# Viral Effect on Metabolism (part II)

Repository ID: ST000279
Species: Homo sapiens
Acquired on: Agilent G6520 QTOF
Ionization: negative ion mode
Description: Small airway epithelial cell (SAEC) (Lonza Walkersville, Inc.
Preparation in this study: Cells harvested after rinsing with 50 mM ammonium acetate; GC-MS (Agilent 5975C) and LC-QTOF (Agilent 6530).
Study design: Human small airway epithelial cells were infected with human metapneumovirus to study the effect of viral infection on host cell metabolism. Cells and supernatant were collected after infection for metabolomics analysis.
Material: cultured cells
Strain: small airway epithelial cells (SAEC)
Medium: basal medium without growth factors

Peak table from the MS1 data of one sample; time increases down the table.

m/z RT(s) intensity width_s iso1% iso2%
263.039 1278 1.3e3 43 - -
609.348 1279 1.1e3 13 - -
591.338 1280 1.3e3 8 - -
463.286 1280 1.3e3 14 - -
248.972 1281 1.7e3 45 - -
214.914 1281 1.4e3 20 - -
132.997 1281 1.2e3 42 - -
448.271 1281 1.2e3 106 - -
325.019 1287 1.4e3 14 - -
270.882 1289 1.3e3 64 - -
609.357 1290 1.1e3 12 - -
271.080 1291 1.1e3 64 - -
171.139 1292 1.3e3 94 - -
475.300 1293 1.1e3 31 - -
330.997 1293 1.1e3 16 - -
271.023 1294 1.3e3 17 - -
254.904 1294 1.1e3 35 - -
463.291 1296 1.4e3 16 - -
260.918 1297 1.1e3 24 - -
297.199 1298 1.2e3 18 - -
473.274 1299 1.8e3 5 - -
214.913 1300 1.3e3 20 - -
176.979 1301 1.2e3 21 - -
275.105 1303 1.2e3 100 - -
195.033 1303 1.1e3 17 - -
461.288 1304 1.4e3 222 - -
198.954 1306 1.3e3 12 - -
134.972 1308 2.1e3 274 - -
325.023 1308 1.0e3 22 - -
435.286 1310 2.0e3 43 - -
448.265 1310 1.2e3 8 - -
489.278 1310 1.1e3 14 - -
209.069 1311 1.6e3 164 - -
288.911 1312 1.4e3 28 - -
609.350 1312 1.3e3 58 - -
263.037 1314 1.3e3 4 - -
235.180 1314 1.1e3 19 - -
248.972 1315 1.4e3 123 - -
255.024 1316 1.3e3 61 - -
216.920 1317 1.0e3 123 - -
192.069 1320 1.3e3 118 - -
288.907 1322 1.4e3 7 - -
473.279 1323 2.0e3 86 - -
188.939 1324 1.3e3 22 - -
294.891 1324 1.3e3 48 - -
312.983 1324 1.1e3 10 - -
132.936 1325 2.7e3 378 - -
192.903 1325 1.8e3 139 - -
380.899 1325 1.2e3 14 - -
116.997 1325 1.1e3 25 - -
297.202 1326 1.1e3 59 - -
198.954 1327 1.6e3 7 - -
459.310 1330 1.6e3 114 - -
288.916 1330 1.6e3 19 - -
463.282 1333 1.1e3 13 - -
276.222 1334 1.5e3 26 - -
270.883 1334 1.2e3 8 - -
264.951 1335 1.5e3 11 - -
132.996 1336 1.2e3 34 - -
398.860 1336 1.1e3 37 - -
365.239 1338 1.1e3 16 - -
253.071 1340 1.5e3 52 - -
312.987 1340 1.4e3 66 - -
176.978 1340 1.2e3 40 - -
171.137 1340 1.0e3 27 - -
463.291 1342 1.1e3 12 - -
591.336 1343 1.4e3 124 - -
214.911 1346 1.4e3 8 - -
186.976 1347 2.6e3 87 - -
270.880 1347 1.8e3 58 - -
352.857 1347 1.4e3 111 - -
380.901 1347 1.2e3 33 - -
132.997 1348 1.3e3 97 - -
188.936 1348 1.1e3 9 - -
288.914 1358 1.5e3 10 - -
423.274 1359 1.4e3 22 29 -
288.910 1361 1.5e3 18 - -
260.917 1363 1.3e3 22 - -
365.244 1364 1.2e3 8 - -
337.235 1366 1.3e3 55 - -
196.903 1368 1.1e3 8 - -
297.028 1368 1.1e3 67 - -
607.383 1369 1.9e3 146 - -
312.989 1369 1.2e3 15 - -
247.056 1370 3.5e3 116 - -
435.285 1370 1.5e3 37 - -
188.939 1370 1.3e3 26 - -
365.240 1370 1.1e3 13 - -
176.979 1374 1.3e3 69 - -
94.981 1376 1.4e3 17 - -
249.024 1377 2.3e3 67 - -
204.913 1377 1.5e3 135 - -
609.352 1380 1.1e3 34 - -
253.072 1383 1.6e3 27 - -
423.272 1383 1.1e3 12 - -
312.986 1384 1.6e3 29 27 21
288.912 1385 1.7e3 26 - -
214.914 1386 1.9e3 91 - -
259.921 1386 1.8e3 140 - -
435.286 1386 1.5e3 10 - -
354.854 1386 1.1e3 41 - -
325.021 1386 1.1e3 67 - -
473.282 1389 1.5e3 12 49 -
263.040 1389 1.3e3 7 - -
408.279 1390 1.8e3 17 - -
364.237 1394 1.1e3 16 - -
247.057 1395 3.7e3 112 - -
271.077 1395 1.3e3 11 - -
216.919 1396 1.0e3 44 - -
271.028 1397 2.0e3 62 - -
192.069 1397 1.1e3 35 - -
275.106 1399 1.1e3 98 - -
208.934 1401 4.0e3 184 - -
254.958 1401 1.1e3 25 - -
434.970 1403 1.4e3 64 - -
439.874 1403 1.3e3 83 - -
288.913 1404 1.6e3 13 - -
196.904 1405 1.1e3 12 - -
312.901 1406 1.1e3 51 - -
249.028 1407 1.9e3 7 - -
473.278 1407 1.5e3 64 - -
397.863 1409 2.0e3 73 - -
195.033 1409 1.2e3 41 - -
500.838 1410 1.1e3 145 - -
210.919 1411 4.1e3 180 - -
416.269 1411 2.0e3 88 - -
255.024 1412 1.3e3 58 - -
192.069 1413 1.1e3 29 - -
591.341 1415 1.1e3 5 - -
98.952 1416 1.8e3 194 - -
297.027 1417 1.2e3 104 - -
255.025 1419 1.3e3 18 - -
167.024 1419 1.2e3 21 - -
253.069 1421 1.9e3 46 - -
198.955 1422 1.6e3 35 - -
408.281 1423 1.9e3 42 - -
263.038 1423 1.5e3 32 - -
196.903 1423 1.2e3 7 - -
345.013 1424 1.1e3 107 - -
210.920 1425 3.9e3 85 - -
270.933 1426 1.1e3 55 - -
198.955 1427 1.7e3 106 - -
337.237 1428 1.2e3 8 - -
275.108 1428 1.1e3 18 - -
591.336 1430 1.1e3 33 - -
249.024 1431 2.6e3 66 - -
288.910 1431 2.0e3 39 - -
216.922 1431 1.2e3 12 - -
356.994 1432 2.3e3 136 - -
318.887 1432 1.3e3 112 - -
193.055 1435 2.2e3 7 - -
257.924 1438 2.6e3 215 - -
440.871 1439 2.5e3 169 - -
263.038 1439 1.7e3 20 - -
195.035 1439 1.2e3 29 - -
582.368 1439 1.2e3 108 - -
259.921 1440 2.0e3 109 - -
191.020 1440 1.1e3 67 - -
285.098 1443 3.8e3 575 - -
370.867 1443 2.2e3 117 - -
312.900 1443 1.2e3 52 - -
205.053 1443 1.1e3 120 - -
345.011 1443 1.1e3 10 - -
271.080 1444 1.3e3 72 - -
435.283 1445 1.5e3 93 - -
609.350 1445 1.4e3 112 - -
448.267 1445 1.1e3 64 - -
271.026 1446 1.7e3 8 - -
476.839 1446 1.4e3 115 - -
121.130 1446 1.3e3 31 - -
254.905 1447 1.8e3 153 - -
196.904 1447 1.4e3 21 - -
255.023 1448 1.3e3 51 - -
275.106 1448 1.3e3 68 - -
270.932 1448 1.1e3 31 - -
397.864 1449 2.4e3 82 - -
209.068 1451 1.9e3 182 - -
423.275 1451 1.1e3 113 - -
253.071 1452 2.0e3 25 - -
168.963 1452 1.4e3 72 - -
518.848 1453 1.7e3 126 - -
380.902 1453 1.7e3 133 - -
286.048 1454 1.1e3 52 - -
338.896 1456 3.2e3 142 - -
216.919 1456 1.2e3 80 - -
114.926 1458 1.7e3 14 - -
494.936 1458 1.1e3 47 - -
191.021 1458 1.1e3 28 - -
271.029 1459 2.4e3 48 - -
395.867 1462 1.9e3 113 - -
196.907 1462 1.5e3 10 - -
255.027 1463 1.4e3 7 - -
318.887 1464 1.4e3 57 33 -
473.280 1464 1.3e3 17 - -
358.879 1466 2.0e3 185 - -
434.970 1466 1.6e3 89 - -
605.998 1466 1.1e3 121 - -
286.912 1468 4.0e3 184 - -
234.923 1468 3.3e3 164 - -
293.891 1468 2.1e3 126 - -
